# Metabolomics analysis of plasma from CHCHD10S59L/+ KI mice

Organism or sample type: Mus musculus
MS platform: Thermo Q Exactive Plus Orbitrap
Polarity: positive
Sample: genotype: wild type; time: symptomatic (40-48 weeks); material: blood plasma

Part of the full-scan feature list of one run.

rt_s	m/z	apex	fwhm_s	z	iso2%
84	268.213	5.9e5	2	-	-
84	379.297	5.4e5	2	-	-
84	322.239	5.4e5	2	-	-
84	323.197	5.2e5	3	-	-
84	157.102	4.5e5	2	-	-
84	557.079	1.9e6	2	3	-
84	591.101	1.8e6	3	-	-
84	264.233	1.6e6	2	-	-
84	731.542	1.5e6	3	-	-
84	610.784	1.3e6	3	3	-
84	338.343	1.3e6	3	-	-
84	547.406	1.2e6	2	-	-
84	245.191	1.2e6	2	-	-
84	601.441	1.0e6	3	-	-
84	600.445	1.0e6	3	3	-
84	552.406	9.6e5	3	-	-
84	615.959	9.5e5	2	-	-
84	161.096	9.4e5	10	-	-
84	375.263	8.6e5	2	-	-
84	329.244	8.3e5	2	-	-
84	833.609	8.1e5	3	2	-
84	485.291	8.0e5	1	-	-
84	247.206	7.2e5	3	-	-
84	663.820	6.5e5	3	-	-
84	328.269	6.1e5	2	-	-
84	384.296	5.7e5	2	-	-
84	395.211	4.8e5	2	-	-
84	129.070	3.8e5	2	-	-
84	804.591	2.1e6	3	2	-
84	324.238	1.2e6	4	-	-
84	634.804	1.0e6	3	3	-
84	644.980	9.5e5	3	-	-
84	798.584	8.4e5	3	-	-
84	649.813	7.7e5	3	-	-
84	538.066	6.7e5	3	-	-
84	361.248	6.4e5	4	-	-
84	210.110	2.1e6	6	-	-
84	177.047	1.6e6	3	-	-
84	581.433	1.4e6	3	-	-
84	163.031	1.1e6	3	-	-
84	69.071	9.1e5	1	-	-
84	208.134	7.2e5	22	-	-
84	658.822	6.4e5	2	-	-
84	174.149	4.8e5	3	-	-
85	179.026	1.2e6	2	-	-
85	250.217	8.0e5	2	-	-
85	550.306	6.8e5	2	-	-
85	179.044	6.7e5	1	-	-
85	177.092	6.2e5	1	-	-
85	231.175	4.1e5	2	-	-
85	335.232	4.0e5	2	-	-
85	261.186	3.9e5	2	-	-
85	259.170	1.8e6	3	-	-
85	363.205	1.7e6	4	-	-
85	248.202	1.3e6	3	-	-
85	258.186	8.5e5	2	-	-
85	241.159	4.6e5	2	-	-
85	137.071	4.5e5	5	-	-
85	213.164	3.1e5	2	-	-
85	127.076	1.6e6	5	-	-
85	227.176	1.5e6	5	-	-
85	128.107	1.0e6	8	-	-
85	363.265	6.1e5	2	-	-
85	287.165	5.1e5	1	-	-
85	264.208	5.1e5	3	-	-
85	357.276	4.9e5	3	-	-
85	117.092	4.2e5	3	-	-
85	293.224	4.1e5	4	-	-
85	120.102	3.7e5	28	-	-
86	139.076	1.5e6	8	-	-
86	174.113	1.2e6	8	-	-
86	193.144	1.1e6	5	-	-
86	182.986	7.3e5	6	-	-
86	138.092	4.2e5	7	-	-
86	184.986	3.3e5	6	-	-
86	401.343	2.7e5	3	-	-
86	277.181	1.2e6	5	-	-
86	110.097	5.0e5	7	-	-
86	241.192	3.7e5	5	-	-
86	260.173	3.4e5	2	-	-
86	146.060	1.8e6	7	-	-
86	238.064	1.7e6	7	1	-
86	130.025	8.4e5	5	-	-
86	185.118	8.1e5	7	-	-
86	336.229	7.0e5	3	-	-
86	400.154	7.0e5	3	-	-
86	479.369	6.2e5	3	-	-
86	349.190	5.5e5	5	-	-
86	323.206	4.6e5	12	-	-
86	123.100	3.8e5	16	-	-
86	72.082	3.3e5	16	-	-
86	246.146	3.2e5	2	-	-
86	164.107	2.5e5	3	-	-
86	84.082	2.4e5	4	-	-
87	397.271	1.8e6	4	1	-
87	147.052	9.2e5	6	-	-
87	369.287	7.3e5	9	-	-
87	362.214	5.2e5	6	-	-
87	124.087	5.1e5	11	-	-
87	377.185	4.0e5	3	-	-
87	281.223	3.7e5	3	-	-
87	384.324	2.5e5	2	-	-
87	186.113	1.7e6	7	-	-
87	193.159	2.4e5	3	-	-
87	233.186	8.1e5	3	-	-
87	207.077	4.0e5	5	-	-
87	150.092	3.4e5	8	-	-
87	240.061	6.1e5	6	-	-
87	104.046	5.5e5	6	-	-
88	247.108	1.1e6	6	1	-
88	151.076	9.6e5	9	-	-
88	237.170	5.9e5	7	-	-
88	215.085	3.3e5	12	-	-
88	337.176	2.5e5	8	-	-
88	192.139	3.5e5	13	-	-
88	206.118	2.9e5	5	-	-
88	142.078	2.9e5	5	-	-
88	299.234	1.2e6	6	-	-
88	292.192	7.0e5	11	1	-
88	365.185	3.4e5	4	-	-
88	347.195	2.9e5	2	-	-
88	205.098	2.5e5	4	-	-
88	368.264	2.4e5	6	-	-
88	168.102	1.0e6	9	-	-
88	131.050	5.1e5	5	-	-
89	310.202	1.0e6	11	-	-
89	142.087	6.5e5	14	-	-
89	172.153	2.5e5	4	-	-
89	188.071	4.5e5	6	-	-
89	754.057	3.2e5	3	-	-
89	113.060	3.2e5	8	-	-
89	233.093	3.2e5	10	-	-
89	696.015	2.8e5	3	-	-
90	315.192	6.9e5	7	-	-
90	256.056	6.4e5	3	-	-
90	169.086	3.6e5	6	-	-
90	217.108	3.1e5	19	-	-
90	83.050	3.1e5	12	-	-
90	619.793	2.5e5	2	-	-
90	162.055	2.4e5	2	-	-
90	67.055	9.5e5	3	-	-
90	265.165	3.0e5	6	-	-
90	383.303	1.5e6	10	-	-
90	125.060	5.0e5	5	-	-
90	329.235	4.4e5	11	-	-
90	695.514	4.4e5	4	-	-
90	130.066	2.9e5	8	-	-
91	144.110	8.3e5	8	-	-
91	377.200	4.1e5	3	-	-
91	724.535	4.0e5	2	2	-
91	608.449	4.0e5	5	-	-
91	795.238	2.9e5	3	-	-
91	254.059	2.0e6	4	1	-
91	337.250	6.7e5	11	-	-
91	194.082	6.3e5	4	-	-
91	201.103	5.9e5	6	-	-
91	365.243	5.7e5	12	-	-
91	804.590	4.1e5	3	2	-
91	775.305	3.8e5	5	-	-
91	177.096	2.4e5	9	-	-
91	614.184	5.6e5	4	1	-
91	106.037	4.8e5	3	-	-
91	154.087	2.5e5	7	-	-
91	230.151	3.3e5	8	-	-
91	98.105	2.6e5	7	-	-
92	194.118	7.3e5	36	-	-
92	223.989	5.3e5	11	-	-
92	776.071	4.7e5	5	-	-
92	325.095	4.7e5	5	-	-
92	356.265	3.2e5	7	-	-
92	327.009	2.6e5	7	-	-
92	142.050	2.4e5	4	-	-
92	76.040	2.4e5	4	-	-
92	618.185	7.2e5	5	-	-
92	666.993	4.2e5	6	-	-
92	208.097	4.0e5	6	-	-
92	108.081	2.5e5	5	-	-
92	562.086	2.4e5	2	-	-
92	273.205	2.9e5	6	-	-
92	232.155	2.7e5	9	-	-
92	241.159	2.4e5	5	-	-
92	384.307	3.1e5	9	-	-
92	347.125	2.9e5	6	-	-
93	371.311	1.8e6	9	1	-
93	717.527	6.1e5	5	1	-
93	746.548	5.8e5	5	2	-
93	245.060	4.6e5	10	-	-
93	261.186	3.0e5	13	-	-
93	776.573	2.7e5	3	-	-
93	120.081	6.2e5	6	-	-
93	127.051	5.9e5	5	-	-
93	243.171	4.6e5	11	-	-
93	579.428	4.1e5	2	-	-
93	233.191	3.5e5	3	-	-
93	160.061	2.8e5	14	-	-
93	347.195	2.5e5	3	-	-
93	534.329	2.5e5	3	-	-
93	121.029	2.5e5	3	-	-
93	141.070	2.4e5	8	-	-
93	177.047	1.6e6	8	1	32
